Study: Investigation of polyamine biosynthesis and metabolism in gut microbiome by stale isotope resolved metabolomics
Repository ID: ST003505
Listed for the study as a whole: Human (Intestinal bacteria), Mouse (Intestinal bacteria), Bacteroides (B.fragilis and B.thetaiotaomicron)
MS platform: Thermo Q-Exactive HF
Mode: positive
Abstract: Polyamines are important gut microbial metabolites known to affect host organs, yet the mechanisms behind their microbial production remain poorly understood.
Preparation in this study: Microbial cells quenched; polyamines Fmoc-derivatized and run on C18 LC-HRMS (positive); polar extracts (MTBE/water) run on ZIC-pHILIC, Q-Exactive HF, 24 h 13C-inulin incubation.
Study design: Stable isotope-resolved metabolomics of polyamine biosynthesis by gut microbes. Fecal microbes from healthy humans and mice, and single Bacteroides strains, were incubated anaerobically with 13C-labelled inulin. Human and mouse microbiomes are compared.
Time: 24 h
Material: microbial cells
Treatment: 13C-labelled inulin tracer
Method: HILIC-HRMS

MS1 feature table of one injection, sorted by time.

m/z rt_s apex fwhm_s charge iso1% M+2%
152.073 330 3.6e5 2 - - -
149.046 330 2.2e5 9 - - -
319.161 330 7.1e5 19 - - -
150.008 330 4.7e5 9 - - -
137.118 330 2.2e5 10 - - -
247.129 330 2.0e5 4 - - -
699.866 331 3.1e5 5 - - -
118.082 331 6.2e5 2 - - -
70.066 331 4.0e5 3 - - -
61.011 331 2.9e5 5 - - -
118.080 331 2.7e5 4 - - -
266.161 331 2.5e5 5 - - -
74.061 332 2.2e6 4 - - -
102.038 332 9.6e5 13 - - -
118.082 332 7.4e5 2 - - -
102.055 332 7.4e5 14 - - -
69.071 332 3.5e5 9 - - -
61.040 332 3.3e5 10 - - -
700.368 332 2.3e5 3 - - -
263.198 332 2.5e6 5 - - -
218.113 332 2.3e6 20 1 10 8
261.191 332 2.2e6 6 - - -
136.021 332 2.0e6 52 - - -
264.201 332 1.9e6 12 - - -
166.053 332 1.5e6 12 - - -
173.092 332 1.4e6 16 - - -
127.050 332 1.0e6 8 - - -
118.082 332 9.6e5 3 - - -
147.076 332 8.8e5 20 - - -
265.204 332 8.8e5 12 - - -
120.048 332 8.2e5 8 - - -
146.027 332 8.0e5 16 - - -
204.098 332 6.6e5 2 - - -
266.208 332 6.5e5 4 1 23 -
118.032 332 6.1e5 8 - - -
207.097 332 5.5e5 17 - - -
248.124 332 5.4e5 30 - - -
134.031 332 4.0e5 1 - - -
416.286 332 3.5e5 17 - - -
59.074 332 3.4e5 1 - - -
201.087 332 3.3e5 2 - - -
192.032 332 3.0e5 4 - - -
237.087 332 3.0e5 6 - - -
138.122 332 2.8e5 4 - - -
146.117 332 2.7e5 2 - - -
377.267 332 2.7e5 7 - - -
319.284 332 2.7e5 3 - - -
154.071 332 2.3e5 2 - - -
215.139 332 2.3e5 1 - - -
172.152 332 2.3e5 1 - - -
227.113 332 2.3e5 2 - - -
190.071 332 2.2e5 3 - - -
228.232 332 2.0e5 2 - - -
118.082 334 6.9e5 4 1 10 -
345.249 334 1.8e6 13 - - -
152.073 334 3.9e5 1 - - -
375.260 334 3.9e5 7 - - -
423.260 334 3.2e5 10 - - -
70.066 334 2.9e5 2 - - -
379.273 334 2.3e5 4 - - -
346.253 335 3.8e5 9 - - -
132.062 335 3.6e5 5 - - -
152.074 335 3.3e5 1 - - -
180.097 335 2.6e5 10 - - -
132.097 336 6.6e5 4 - - -
70.066 336 3.4e5 3 - - -
118.078 337 2.2e5 3 - - -
59.074 337 2.6e5 1 - - -
74.061 338 1.8e6 2 - - -
80.050 338 1.6e6 4 - - -
118.083 338 1.1e6 3 - - -
132.097 338 4.6e5 6 - - -
118.082 338 1.5e6 5 - - -
118.120 338 6.0e5 7 - - -
153.068 338 2.0e5 3 - - -
123.103 339 1.1e6 6 - - -
59.074 339 4.5e5 4 - - -
152.074 339 4.3e5 5 - - -
132.098 339 3.3e5 3 - - -
84.045 340 2.5e5 3 - - -
130.086 341 1.7e6 8 - - -
70.066 341 5.9e5 4 - - -
219.206 341 3.3e5 15 - - -
245.132 341 3.1e5 10 - - -
192.078 341 2.4e5 2 - - -
235.165 342 2.1e6 14 1 10 -
123.103 342 1.5e6 12 - - -
119.083 342 1.3e6 7 - - -
72.081 342 9.7e5 7 - - -
104.071 342 6.6e5 2 - - -
152.074 342 5.9e5 3 - - -
451.266 342 3.6e5 18 1 32 -
163.133 342 3.6e5 11 - - -
113.107 342 2.3e5 5 - - -
136.062 342 2.2e5 4 - - -
244.092 342 2.0e5 9 - - -
331.233 342 1.8e6 18 1 15 6
414.270 342 2.3e5 14 - - -
70.066 343 3.3e5 1 - - -
269.088 344 1.1e6 11 - - -
150.067 344 7.6e5 2 - - -
137.046 344 2.9e6 13 1 7 -
118.091 344 2.4e6 15 1 7 71
118.083 344 2.0e6 2 - - -
118.090 344 1.4e6 3 1 13 -
118.121 344 8.7e5 11 - - -
59.074 344 6.4e5 5 - - -
173.128 344 5.3e5 8 - - -
119.092 344 4.4e5 9 - - -
70.066 344 4.1e5 4 - - -
152.074 347 4.3e5 3 - - -
112.051 347 8.5e5 3 - - -
118.119 347 2.3e5 1 - - -
80.050 348 1.5e6 1 - - -
130.050 349 2.1e6 2 - - -
118.083 349 1.9e6 3 - - -
525.339 349 1.5e6 16 1 34 8
314.145 349 6.0e5 22 - - -
365.218 349 2.5e5 18 - - -
127.073 350 2.6e6 3 - - -
118.082 350 1.8e6 6 - - -
150.067 350 9.0e5 52 - - -
152.074 350 5.9e5 4 - - -
118.123 350 2.4e5 7 - - -
226.101 350 2.4e5 10 - - -
117.091 350 2.1e5 7 - - -
73.065 350 2.8e6 2 1 4 -
72.081 350 2.2e6 3 - - -
133.086 350 1.8e6 2 - - -
60.045 350 1.0e6 3 - - -
101.060 350 8.4e5 2 1 4 -
118.121 350 7.0e5 5 - - -
88.076 350 6.6e5 6 - - -
70.066 350 6.3e5 4 - - -
79.022 350 5.5e5 2 - - -
145.122 350 4.2e5 8 - - -
84.081 350 3.5e5 12 - - -
99.081 350 3.4e5 1 - - -
111.055 350 3.0e5 9 - - -
115.087 350 3.0e5 4 - - -
119.107 350 2.2e5 2 - - -
83.061 350 2.1e5 1 - - -
185.128 350 2.0e5 8 - - -
225.098 351 2.7e6 11 - - -
244.129 351 2.5e6 29 - - -
184.064 351 2.0e6 9 1 8 5
118.092 351 1.4e6 2 - - -
263.173 351 9.7e5 12 2 30 -
175.071 351 8.3e5 32 - - -
118.093 351 7.3e5 2 - - -
308.279 351 5.9e5 3 1 19 -
153.127 351 5.4e5 6 - - -
203.139 351 2.5e5 10 1 22 -
171.149 351 2.0e6 10 - - -
136.021 351 1.9e6 26 1 11 5
280.162 351 1.0e6 88 - - -
144.138 351 8.3e5 2 - - -
175.086 351 7.7e5 14 - - -
146.060 351 7.1e5 13 - - -
371.101 351 6.9e5 2 1 29 -
292.284 351 6.9e5 10 1 21 -
213.098 351 6.7e5 41 - - -
130.065 351 6.0e5 13 - - -
153.077 351 5.3e5 8 - - -
144.081 351 4.8e5 3 - - -
391.233 351 4.3e5 14 - - -
150.026 351 4.3e5 3 - - -
164.092 351 3.1e5 10 - - -
336.310 351 2.7e5 4 - - -
155.092 351 2.5e5 7 - - -
131.053 351 2.5e5 6 - - -
118.065 351 2.4e5 3 - - -
308.243 351 2.3e5 9 - - -
341.218 351 2.1e5 8 - - -
392.287 351 2.1e5 2 - - -
160.076 351 2.0e5 14 - - -
127.073 351 2.1e6 3 - - -
133.086 352 8.4e5 3 - - -
70.066 352 3.9e5 2 - - -
118.065 354 2.1e5 3 - - -
80.050 354 2.2e6 7 - - -
133.086 354 9.6e5 2 - - -
130.106 354 5.2e5 11 - - -
70.066 354 4.1e5 2 - - -
191.081 354 2.9e5 14 - - -
158.084 354 2.9e5 11 - - -
218.092 354 2.9e5 13 - - -
112.051 355 2.3e6 1 - - -
190.077 355 2.0e5 10 - - -
130.050 356 1.9e6 1 - - -
144.138 356 1.7e6 1 - - -
152.057 356 2.4e6 10 1 6 -
227.079 356 2.7e5 14 - - -
203.081 356 2.0e5 14 - - -
144.138 358 2.1e6 4 1 11 -
112.051 358 1.7e6 1 - - -
268.104 358 1.4e6 13 1 11 -
266.124 358 1.4e6 13 1 11 -
160.095 358 1.1e6 14 - - -
133.086 358 1.0e6 3 - - -
